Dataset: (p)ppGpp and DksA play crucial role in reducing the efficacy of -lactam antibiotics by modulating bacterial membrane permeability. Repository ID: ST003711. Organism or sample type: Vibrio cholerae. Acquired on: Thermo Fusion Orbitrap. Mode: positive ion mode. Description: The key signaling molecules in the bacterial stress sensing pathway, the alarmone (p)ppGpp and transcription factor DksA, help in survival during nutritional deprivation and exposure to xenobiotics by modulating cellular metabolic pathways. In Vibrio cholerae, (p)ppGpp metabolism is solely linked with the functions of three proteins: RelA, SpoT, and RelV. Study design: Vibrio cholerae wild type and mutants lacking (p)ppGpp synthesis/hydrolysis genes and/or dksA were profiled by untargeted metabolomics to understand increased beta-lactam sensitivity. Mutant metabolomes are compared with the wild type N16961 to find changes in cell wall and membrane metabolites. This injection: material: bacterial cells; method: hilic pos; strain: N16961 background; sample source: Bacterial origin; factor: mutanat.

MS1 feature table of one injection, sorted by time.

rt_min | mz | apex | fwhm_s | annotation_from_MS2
6.12 | 217.1183 | 3.1e5 | 9 | C9H17N2O4+
6.12 | 243.1088 | 1.7e5 | 9 | C9H15N4O4+
6.12 | 249.1081 | 1.5e5 | 11 |
6.12 | 287.0640 | 1.0e5 | 7 |
6.15 | 381.0796 | 2.8e6 | 7 |
6.15 | 365.1054 | 2.9e5 | 7 |
6.15 | 120.0656 | 2.7e5 | 11 | C4H10NO3+
6.15 | 490.1765 | 2.5e5 | 7 |
6.15 | 332.0754 | 9.7e4 | 9 |
6.15 | 276.1190 | 7.7e4 | 5 |
6.18 | 348.0705 | 7.4e5 | 9 |
6.18 | 360.1500 | 4.1e5 | 9 |
6.18 | 235.0925 | 2.5e5 | 7 |
6.18 | 217.0819 | 1.6e5 | 7 |
6.18 | 247.0938 | 1.4e5 | 16 | C10H11N6O2+
6.18 | 136.0618 | 1.4e5 | 12 | C5H6N5+
6.18 | 277.1030 | 1.0e5 | 7 |
6.18 | 325.1128 | 7.7e4 | 7 |
6.21 | 325.0432 | 2.3e5 | 9 |
6.21 | 173.0210 | 2.0e5 | 9 | C3H10O6P+
6.21 | 382.1721 | 1.4e5 | 9 |
6.21 | 146.0925 | 1.4e5 | 7 | 4-guanidinobutanoic acid, C5H11N3O2 [M+H]+
6.21 | 173.0921 | 1.3e5 | 7 |
6.21 | 182.0924 | 1.3e5 | 9 | C8H12N3O2+
6.21 | 484.1167 | 1.0e5 | 7 |
6.21 | 325.2234 | 8.9e4 | 9 |
6.21 | 184.1444 | 7.7e4 | 11 |
6.24 | 245.1133 | 8.0e5 | 7 |
6.24 | 203.1027 | 4.0e5 | 7 |
6.24 | 217.1295 | 2.3e5 | 7 |
6.24 | 166.0533 | 1.8e5 | 9 | Methionine sulfoxide, C5H11NO3S [M+H]+
6.24 | 204.0866 | 1.1e5 | 9 | C8H14NO5+
6.24 | 189.1346 | 1.1e5 | 7 | C7H17N4O2+
6.24 | 268.9823 | 9.2e4 | 11 |
6.24 | 340.0195 | 7.7e4 | 9 |
6.24 | 275.1350 | 7.7e4 | 7 |
6.27 | 247.1289 | 3.3e5 | 7 |
6.27 | 270.1812 | 1.8e5 | 9 |
6.27 | 302.0636 | 1.1e5 | 9 |
6.27 | 284.0530 | 9.8e4 | 9 |
6.30 | 147.0765 | 1.9e6 | 9 | Glutamine, C5H10N2O3 [M+H]+
6.30 | 104.0708 | 4.6e5 | 9 | C4H10NO2+
6.30 | 324.0592 | 3.6e5 | 9 |
6.30 | 87.0442 | 1.0e5 | 9 |
6.30 | 109.0285 | 8.0e4 | 9 |
6.33 | 298.9929 | 3.8e5 | 14 |
6.33 | 364.0653 | 2.3e5 | 9 |
6.33 | 283.0190 | 1.1e5 | 14 |
6.33 | 559.0226 | 9.2e4 | 9 | C12H26KO18P2+
6.36 | 189.1235 | 8.3e5 | 9 | C8H17N2O3+
6.36 | 261.0371 | 6.1e5 | 11 |
6.36 | 122.0813 | 4.8e5 | 9 |
6.36 | 243.0265 | 4.4e5 | 11 | C6H12O8P+
6.36 | 278.0636 | 3.8e5 | 12 | C6H17NO9P+
6.36 | 570.9168 | 2.4e5 | 7 |
6.36 | 133.0609 | 2.4e5 | 9 |
6.36 | 145.1336 | 2.1e5 | 9 |
6.36 | 556.3216 | 1.8e5 | 11 |
6.36 | 584.9329 | 1.7e5 | 7 |
6.36 | 521.0668 | 1.4e5 | 9 | C12H27O18P2+
6.36 | 588.9275 | 1.4e5 | 7 |
6.36 | 98.9843 | 1.2e5 | 20 |
6.36 | 293.0980 | 1.2e5 | 9 |
6.36 | 566.9222 | 1.2e5 | 7 |
6.36 | 630.9379 | 1.0e5 | 7 |
6.36 | 613.1594 | 1.0e5 | 7 |
6.36 | 589.9116 | 1.0e5 | 7 |
6.36 | 207.0053 | 9.1e4 | 12 |
6.36 | 268.0850 | 7.9e4 | 9 |
6.39 | 216.0633 | 3.6e6 | 7 |
6.39 | 198.0527 | 4.7e5 | 7 |
6.39 | 254.0191 | 4.3e5 | 9 |
6.39 | 476.0930 | 3.2e5 | 7 |
6.39 | 431.1191 | 3.0e5 | 5 |
6.39 | 225.0159 | 2.8e5 | 11 | C6H10O7P+
6.39 | 176.1030 | 2.2e5 | 9 | Citrulline, C6H13N3O3 [M+H]+
6.39 | 514.0489 | 1.8e5 | 7 |
6.39 | 127.0391 | 1.4e5 | 11 |
6.39 | 274.1762 | 1.3e5 | 7 | C12H24N3O4+
6.39 | 238.0451 | 9.7e4 | 9 |
6.42 | 155.9743 | 1.0e5 | 21 |
6.42 | 197.0008 | 9.6e4 | 21 |
6.42 | 159.0765 | 8.5e4 | 7 | C6H11N2O3+
6.45 | 156.0769 | 5.9e5 | 12 | histidine, C6H9N3O2 [M+H]+
6.45 | 462.2196 | 5.5e5 | 7 |
6.45 | 500.1754 | 1.0e5 | 9 |
6.48 | 391.1825 | 5.4e5 | 7 |
6.48 | 230.1864 | 2.4e5 | 9 |
6.48 | 276.2614 | 2.0e5 | 207 |
6.48 | 246.1271 | 2.0e5 | 7 | C10H20N3O2S+
6.48 | 429.1384 | 1.3e5 | 7 |
6.48 | 135.1016 | 1.1e5 | 122 |
6.48 | 262.2458 | 8.7e4 | 204 |
6.51 | 174.8960 | 1.9e5 | 28 |
6.51 | 427.0954 | 8.2e4 | 9 |
6.54 | 216.1705 | 2.9e7 | 11 | C10H22N3O2+
6.54 | 254.1263 | 2.2e5 | 9 |
6.54 | 310.8288 | 9.5e4 | 19 |
6.56 | 216.1409 | 8.2e5 | 9 |
6.56 | 217.1671 | 4.0e5 | 9 |
